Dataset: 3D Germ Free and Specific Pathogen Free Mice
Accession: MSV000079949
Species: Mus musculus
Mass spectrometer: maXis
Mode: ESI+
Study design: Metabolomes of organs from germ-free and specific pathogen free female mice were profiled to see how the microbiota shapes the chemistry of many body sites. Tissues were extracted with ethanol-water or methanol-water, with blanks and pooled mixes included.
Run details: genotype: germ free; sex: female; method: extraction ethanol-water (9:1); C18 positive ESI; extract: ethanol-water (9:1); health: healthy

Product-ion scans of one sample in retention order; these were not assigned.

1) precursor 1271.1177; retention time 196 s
strong (>30%): 350.1149
medium (5-30%): 106.0654 158.0391 160.0448 161.0420 174.0620 191.0780 192.0520 277.0998 349.2603 351.1205 352.1136 352.1903 372.0938 373.0953 410.0486 734.2389 900.8156 922.0040 922.9871 957.2356 1195.4630

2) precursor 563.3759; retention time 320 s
strong (>30%): 563.3739
medium (5-30%): 115.9606 129.0988 156.9789 277.0238 301.1229 305.1722 333.0298 351.0237 368.0811 390.8724 401.9500 406.8428 412.9197 425.8360 446.0221 486.9540 490.2187 492.9159 502.9405 529.1611 560.9665

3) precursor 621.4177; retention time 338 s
strong (>30%): 621.4177
medium (5-30%): 135.0103 194.0767 217.0154 239.0356 283.0313 283.9517 284.9340 291.0228 302.7979 340.2990 366.9773 408.8099 429.1570 442.7954 458.8673 473.0398 477.9684 483.0666 517.0541 524.8351 529.0240

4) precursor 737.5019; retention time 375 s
strong (>30%): 737.4996
medium (5-30%): 120.0003 183.0420 184.0735 209.0170 222.1288 232.9892 437.1950 438.2008 465.1183 575.0275 616.4611 631.0719 694.1299 694.9891
weak (<5%): 399.1017 414.2701 519.2352 544.0250 573.7793 671.4886 735.8669

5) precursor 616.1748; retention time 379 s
strong (>30%): 557.1666 616.1819
medium (5-30%): 117.9988 127.0159 199.0739 247.0682 360.9930 374.9756 376.8988 385.1285 414.7802 420.0273 435.2777 445.0322 482.7786 553.5621 558.1588 559.1652 573.1578 597.0958 602.4119 614.1760

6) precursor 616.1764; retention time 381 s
strong (>30%): 557.1607 616.1747
medium (5-30%): 105.0681 146.0219 184.0754 204.1174 263.1604 269.0556 324.6887 429.8494 435.1533 498.1555 531.9728 537.9913 557.2334 557.2772 558.1652 559.1135 559.1642 591.9920 599.2010 614.1840

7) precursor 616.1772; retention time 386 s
strong (>30%): 557.1638 616.1764
medium (5-30%): 558.1713 559.1683 614.1746
weak (<5%): 199.0346 206.9071 226.0389 330.0766 379.1483 404.3651 455.9513 467.1142 498.8739 543.1440 544.1585 555.1770 558.2443 573.2416 601.3099 606.6544 613.9715

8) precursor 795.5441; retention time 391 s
strong (>30%): 795.5432
medium (5-30%): 179.0382 184.0752 185.0782 241.7820 246.9839 256.8238 276.0951 340.8568 355.3201 357.1547 407.2482 465.5173 470.9586 480.8893 486.1826 519.1946 546.9129 579.4311 674.3450 690.1347 779.0835

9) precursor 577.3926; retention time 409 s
strong (>30%): 577.3917
medium (5-30%): 104.1106 113.0086 157.1210 164.9198 170.9033 194.0021 230.8913 296.9843 305.0510 371.1707 389.1337 390.1774 441.1493 459.2477 460.2569 514.7879 518.3141 553.1367 560.1434 563.4415 573.1512

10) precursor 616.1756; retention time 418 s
strong (>30%): 616.1749
medium (5-30%): 86.0965 164.0250 177.0277 182.1261 209.1148 263.1927 303.0268 308.8506 345.1901 403.0709 428.8485 435.2860 460.2483 496.2230 513.0934 554.0206 557.1663 557.2490 558.1771 565.1697 609.5562

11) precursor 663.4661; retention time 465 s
strong (>30%): 184.0747 663.4598
medium (5-30%): 153.0537 157.0985 164.9351 167.0736 208.9509 211.0365 281.1783 309.1300 343.2242 411.1686 415.1121 433.3305 472.5256 490.7647 558.2064 565.1175 637.2993 660.3599 660.5169 661.3895

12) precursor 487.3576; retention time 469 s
strong (>30%): 487.3609
medium (5-30%): 124.9409 128.0665 151.1098 152.0814 164.9300 188.0240 217.2442 222.0607 225.0358 259.1225 329.9970 330.2354 334.1773 344.2304 350.1418 374.0253 385.2340 392.1745 420.1902 448.3638 466.1993

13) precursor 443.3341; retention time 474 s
strong (>30%): 443.3310
medium (5-30%): 125.0031 126.9710 135.1165 138.0600 155.0695 159.0078 164.9184 165.1904 184.9212 198.1436 207.1216 225.1281 300.0338 313.9190 318.8656 321.2162 342.3151 369.2924 370.3665 399.2405 408.8741

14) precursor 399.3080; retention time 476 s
strong (>30%): 399.3063
medium (5-30%): 123.1167 124.0847 133.1019 143.9800 151.0780 184.0708 193.0507 198.0010 230.0101 280.9118 283.2555 296.2942 379.3107 397.3206
weak (<5%): 162.8153 173.1245 178.9796 184.0897 309.3117 356.2123 380.3102

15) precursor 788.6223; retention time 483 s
strong (>30%): 184.0727
medium (5-30%): 85.1015 99.1154 109.0997 137.1342 146.9777 186.0773 286.9845 360.7888 366.2845 466.9720 471.2300 473.1825 476.0233 508.3132 605.5432 605.9832 606.5608 607.5509 649.5207 663.8248 774.5785

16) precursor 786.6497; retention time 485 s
strong (>30%): 184.0734
medium (5-30%): 85.0979 117.8434 164.9313 179.1073 233.1774 273.9786 274.1201 311.1289 319.0610 380.2172 403.2824 411.7816 468.2618 493.2649 581.4232 603.5491 605.5473 611.1817 621.9716 627.0187 770.5400

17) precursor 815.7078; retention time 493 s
strong (>30%): 184.0738
medium (5-30%): 86.0947 109.0998 124.9944 164.9250 174.0361 185.1054 186.0749 301.9794 313.2753 361.9382 367.1911 379.2763 387.0858 446.8713 465.2990 478.3298 553.2493 588.8433 635.8406 813.5807 815.7197

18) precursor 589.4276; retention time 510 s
strong (>30%): 589.4314
medium (5-30%): 150.1389 154.0737 175.1339 176.0792 185.8850 261.1650 280.2627 293.0205 320.9708 335.2650 353.2773 419.2334 453.2177 455.4464 499.9764 507.2925 562.3616 586.4028 587.3920 587.4642 587.5654

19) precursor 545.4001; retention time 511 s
strong (>30%): 545.4017
medium (5-30%): 82.0648 215.0258 227.0112 228.0186 263.1991 292.2382 319.2634 333.1969 343.1801 355.2113 371.1514 427.1992 476.1754 486.3842 487.3535 499.1408 500.1984 505.3246 507.3101 513.1923 543.4224

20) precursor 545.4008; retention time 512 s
strong (>30%): 545.4012
medium (5-30%): 111.0810 120.0960 207.0728 226.9989 247.0960 254.8553 299.9166 322.6676 327.1357 339.1702 343.2162 361.7596 370.7030 371.1548 385.1748 408.3153 429.3049 467.3970 528.4750 541.3339 543.3542

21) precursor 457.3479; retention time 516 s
strong (>30%): 457.3468
medium (5-30%): 101.0644 131.8576 145.1032 152.1083 162.0527 184.0704 186.0718 189.1212 204.0121 221.9687 228.2406 276.8616 291.2262 313.3169 327.1862 337.2073 347.2537 417.4886 419.2532 441.3283 455.3482

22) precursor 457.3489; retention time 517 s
strong (>30%): 457.3488
medium (5-30%): 131.9876 135.1210 154.9432 158.8999 171.0746 174.1327 176.0661 221.1875 228.9468 231.0904 251.9820 253.0845 261.7335 295.2086 364.0772 387.2101
weak (<5%): 109.0996 247.9654 311.2688

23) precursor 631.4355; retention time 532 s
strong (>30%): 631.4381
medium (5-30%): 117.0912 135.0011 142.9658 159.0480 162.9042 191.0288 279.1953 291.2706 294.2159 323.9155 324.9825 328.9543 389.1375 415.3148 417.2169 430.1088 465.2042 545.2127 545.5005 585.4518 629.4502

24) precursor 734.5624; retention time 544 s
strong (>30%): 184.0728
medium (5-30%): 154.8270 183.9899 184.0087 184.1069 228.8989 238.0225 281.1416 302.0101 311.2901 326.7945 349.2424 374.2328 397.8358 401.2449 421.2420 520.2094 528.2471 537.3902 567.0092 573.4506 732.3282

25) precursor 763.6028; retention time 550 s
strong (>30%): 184.0737
medium (5-30%): 86.0963 86.9155 154.8938 174.8628 183.8469 212.1496 218.9288 253.2491 265.2475 313.2783 359.2877 383.2220 384.2783 405.3086 468.3260 476.7956 530.9917 542.3013 622.2786 699.0140 761.5934

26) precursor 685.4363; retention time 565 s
strong (>30%): 685.4321
medium (5-30%): 149.1272 162.1337 165.0908 183.0608 184.0735 184.8861 282.8909 284.8215 290.1655 290.2061 330.0005 368.7502 395.2865 447.3246 468.9803 471.2646 499.3983 504.6628 589.3929 608.4570 654.4245

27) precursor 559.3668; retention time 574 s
strong (>30%): 559.3699
medium (5-30%): 82.9460 153.0883 157.1485 162.9042 175.9529 226.9574 266.2815 321.8795 337.9784 341.3011 342.7784 352.7991 353.2361 371.2302 389.2592 389.3259 423.1375 528.2657 536.8578 556.9348 557.4500

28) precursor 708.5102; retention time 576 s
strong (>30%): 551.3289 552.3307 607.3912 608.3994 663.4507 664.4535
medium (5-30%): 99.1155 107.9640 108.0888 117.0880 184.0699 247.1181 350.3017 371.1475 410.4474 431.2681 495.2651 496.2618 551.4462 607.4940 665.4643 704.4568

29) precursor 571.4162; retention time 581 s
strong (>30%): 571.4161
medium (5-30%): 87.0434 177.1096 179.1019 184.0735 211.1058 216.0939 272.1816 283.2722 285.0985 287.1530 311.3147 346.7798 373.1685 382.9391 383.0403 431.2599 442.3314 470.0227 471.3208 527.3566 569.3785

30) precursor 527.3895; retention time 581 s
strong (>30%): 527.3926
medium (5-30%): 149.0204 184.8871 206.0816 229.1456 239.9832 240.2666 243.1252 261.1873 267.1124 329.2391 332.0150 377.1805 388.1302 401.4282 423.9554 449.3913 451.2094 481.6696 524.3389 524.8311 525.3499

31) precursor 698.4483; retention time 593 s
strong (>30%): 698.4479
medium (5-30%): 87.0471 117.0979 145.0865 181.9490 184.8915 200.1229 206.1386 229.1391 233.1717 235.1575 246.0754 267.1870 310.7957 313.3311 339.2876 387.2402 459.3656 513.2326 576.5393 607.4059 696.4622

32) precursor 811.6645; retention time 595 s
strong (>30%): 184.0744
medium (5-30%): 130.9938 143.0060 147.0277 177.1148 185.0743 190.8995 207.9977 208.0208 208.9306 209.0003 241.1669 244.1675 340.9738 385.2763 395.3060 424.7782 455.0512 516.2631 664.4393 675.4860 727.9716

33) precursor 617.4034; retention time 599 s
strong (>30%): 264.1804 615.5774 617.4047
medium (5-30%): 61.0024 107.9669 117.0958 133.0909 140.0737 140.9573 177.1203 197.1154 206.1426 216.1875 251.1909 255.1540 282.2427 305.2141 356.9105 451.3066 487.3097 514.5126 615.7704

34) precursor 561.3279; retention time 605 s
strong (>30%): 559.3800 561.3236
medium (5-30%): 213.0454 279.1555 295.8651 306.1734 309.3712 310.3104 335.1083 342.7973 349.9336 350.8192 369.0138 411.2816 429.2808 450.9942 457.2806 503.0567 506.1959 515.3232 538.9507 559.5207

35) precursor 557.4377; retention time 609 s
strong (>30%): 557.4391
medium (5-30%): 80.9468 87.0435 89.0617 133.0244 184.8890 216.9219 268.8112 271.0549 284.8262 335.1194 391.7930 392.3716 409.8278 477.1956 493.1945 514.3326 519.2945 549.6034 554.3390 554.8820 555.3482

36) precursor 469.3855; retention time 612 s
strong (>30%): 469.3837
medium (5-30%): 91.0614 107.9691 124.9766 169.1616 184.8837 185.1162 194.9891 215.1485 245.0043 254.2470 262.8544 276.1185 277.1500 284.8082 309.0535 366.3727 425.2217 425.3365 436.0167 466.3973 467.8065

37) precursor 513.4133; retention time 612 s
strong (>30%): 513.4137
medium (5-30%): 133.0844 133.1025 142.9374 166.1245 185.8906 188.0842 188.9002 204.0608 242.8483 256.2660 257.2670 302.8264 343.1326 381.7913 393.2188 394.0194 428.7089 469.3074 489.7971 496.3873 511.3123

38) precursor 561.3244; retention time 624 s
strong (>30%): 515.3231 559.3806 559.5253 561.3212
medium (5-30%): 80.9488 184.8944 185.9001 226.9454 282.2758 284.8182 285.8208 302.3179 329.8095 367.1871 394.9826 413.2798 415.2461 420.1537 479.9047 492.3253 514.3731 559.4521

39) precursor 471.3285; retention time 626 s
strong (>30%): 471.3283
medium (5-30%): 97.1013 140.9549 161.0951 162.0452 167.0403 179.1366 182.8968 193.1253 214.1406 271.2479 287.8103 288.1780 289.7831 302.1000 355.0502 369.2162 403.2265 409.1437 427.3061 429.1531 469.3792

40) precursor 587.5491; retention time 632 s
strong (>30%): 587.5472
medium (5-30%): 90.9760 176.0664 184.8890 190.8943 217.0214 247.1527 250.8666 284.2938 302.8435 307.9047 415.1853 417.4079 422.3242 496.8831 522.0477 546.0487 565.3779 584.9037 585.3633 585.4135 585.4471

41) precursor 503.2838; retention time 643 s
strong (>30%): 503.2800
medium (5-30%): 80.8754 102.9175 107.9650 123.0442 162.0480 184.8887 185.8879 242.8560 249.1821 254.9861 343.0960 400.2350 401.2417 434.9756 457.2777 458.2936 472.8117 487.4201 501.2890 501.3817 501.4270

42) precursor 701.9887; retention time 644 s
strong (>30%): 99.0768 100.0841 114.9186 115.0742 177.1221 185.1055 206.1385 215.1603 216.9192 229.1370 260.9982 264.1808 302.8092 318.9869 319.8467 343.9876 370.7959 371.2324 536.9551 698.4512 698.9567 699.4570

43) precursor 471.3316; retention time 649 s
strong (>30%): 471.3294
medium (5-30%): 80.9486 120.0025 136.0540 162.0452 182.8969 184.8862 200.8616 205.9761 216.9189 252.8698 253.1386 285.9720 302.1346 307.1794 347.1910 357.2374 361.3293 401.0785 459.9882 469.3071 469.3922

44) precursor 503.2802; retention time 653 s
strong (>30%): 457.2801 503.2816
medium (5-30%): 106.9612 107.9688 121.0214 170.9576 176.0713 180.8992 184.8925 226.9510 291.1548 334.9622 351.0532 399.2351 409.2638 412.2773 443.2050 445.0105 458.2837 501.3396 501.4477 501.4789

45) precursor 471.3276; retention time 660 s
strong (>30%): 471.3289
medium (5-30%): 126.0163 132.9875 134.9986 142.9394 154.0833 171.0122 172.0275 176.1056 184.8914 186.0555 186.1775 271.1657 274.7948 329.1659 403.1262 419.0129 427.2932 467.5432 469.3262 469.3437 469.3999

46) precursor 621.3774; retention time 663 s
strong (>30%): 313.1814 553.3922 619.3643
medium (5-30%): 80.9523 90.9799 162.9400 232.9958 264.2704 323.9018 329.1785 332.8965 342.7685 386.9767 411.0285 418.7051 458.2002 461.2049 555.4074 617.8735 619.2146 619.4303 619.7589

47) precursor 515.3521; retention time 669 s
strong (>30%): 515.3513
medium (5-30%): 140.9569 151.1485 158.9698 177.0166 184.9077 188.9240 204.9128 211.9986 219.1019 224.9696 246.8613 283.2648 284.2727 293.1658 311.9280 341.2853 372.1697 377.8322 384.1761 471.3389 513.5016

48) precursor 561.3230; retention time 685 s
strong (>30%): 559.3831 559.5162
medium (5-30%): 90.9778 146.9263 147.9957 158.9623 173.0642 203.0677 228.0305 254.8395 271.1072 281.3182 282.0054 322.0110 324.8743 356.0582 515.3174 516.3218 520.4087 557.8492 559.4655 559.6234

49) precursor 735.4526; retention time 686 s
strong (>30%): 735.4460
medium (5-30%): 87.0452 90.9778 131.0325 162.9979 184.0761 198.9166 200.1184 216.9219 231.1448 276.9344 292.9282 294.9413 311.1812 311.8022 313.9999 358.9824 385.1750 501.3501 592.2671 664.4496 692.4283

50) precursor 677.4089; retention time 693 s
strong (>30%): 677.4044
medium (5-30%): 107.9631 114.0636 135.0037 190.9056 234.9754 255.1610 304.9718 322.9689 343.0190 344.7700 409.1488 477.1748 482.8540 493.8800 597.8990 607.3854 616.5812 631.4025 675.4523 675.5405 675.7985

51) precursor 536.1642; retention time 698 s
strong (>30%): 167.0515 299.0618
medium (5-30%): 148.9829 149.0417 150.0414 162.9938 239.0920 281.0544 282.0523 282.0945 282.2799 299.2984 300.0634 301.0598 337.8139 344.9763 345.9828 363.7945 399.8266 408.7915 415.0292 416.0475

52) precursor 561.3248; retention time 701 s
strong (>30%): 559.3795 559.5188 561.3243
medium (5-30%): 80.9488 121.9881 158.9594 190.9742 191.9039 196.8647 256.8275 256.9645 258.8799 283.1491 286.8034 289.9935 304.1530 307.0930 310.3271 364.8678 425.2139 559.0723 559.4415

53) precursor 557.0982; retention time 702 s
strong (>30%): 87.0455 90.9781 133.0843 134.0284 135.0060 140.9081 162.9958 181.9414 208.1330 208.9485 225.0780 226.9518 292.2354 371.1637 423.2445 474.7157 525.3329 526.7189 553.8345 554.3632 554.8547 555.4965

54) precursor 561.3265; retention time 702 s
strong (>30%): 559.3801 559.5158 561.3232
medium (5-30%): 90.9761 120.0004 140.9575 158.9604 173.0855 184.8865 198.8610 201.1240 216.9182 221.0609 253.1452 281.0355 299.2946 327.3334 384.2011 514.3285 515.3195 519.2677 558.3905

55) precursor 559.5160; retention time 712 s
strong (>30%): 559.5137
medium (5-30%): 90.9769 135.0071 154.0562 158.9652 162.9953 178.0101 218.9155 261.1068 284.8030 286.9911 323.9580 357.2482 415.2900 425.2290 437.2702 445.2330 513.3719 515.3189 516.3127 536.9169 557.4429

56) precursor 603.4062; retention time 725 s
strong (>30%): 216.9355 603.4032
medium (5-30%): 107.9689 158.0191 175.9580 184.8888 207.1187 226.9500 234.9990 242.2920 333.2039 338.9837 363.1677 368.1624 445.0109 452.9716 457.2973 495.0188 518.9813 537.2534 562.8654 601.4615

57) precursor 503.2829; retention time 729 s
strong (>30%): 457.2823 503.2834
medium (5-30%): 87.0453 96.0717 107.9669 132.9831 163.0513 164.0351 168.0746 176.0715 184.8902 200.0904 227.0262 229.0042 230.9879 232.9285 302.8191 335.2552 347.9692 458.2843 501.3700 501.4171

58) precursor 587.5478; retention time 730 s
strong (>30%): 158.9628 587.5492
medium (5-30%): 132.9899 135.0103 157.1159 162.0477 216.9199 218.9171 222.8997 222.9798 226.9541 228.9620 248.8836 256.9065 272.9528 296.9258 311.1603 323.0107 336.9556 449.3322 459.3316 521.1619

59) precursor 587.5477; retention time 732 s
strong (>30%): 587.5488
medium (5-30%): 90.9739 134.0211 137.1667 158.9640 162.0551 198.9950 216.9196 217.9268 221.0574 230.9936 259.1638 268.8107 268.9965 280.9914 382.8453 414.8484 430.9952 476.3352 527.0137 545.9965 585.5238

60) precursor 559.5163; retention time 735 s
strong (>30%): 158.9626 515.3204 559.5205
medium (5-30%): 95.0827 134.0215 162.9957 164.9251 216.9279 218.9191 219.9334 226.9486 287.1568 289.1375 310.8314 311.3152 330.8376 353.2626 353.3523 363.2443 367.1760 389.0635 399.2294
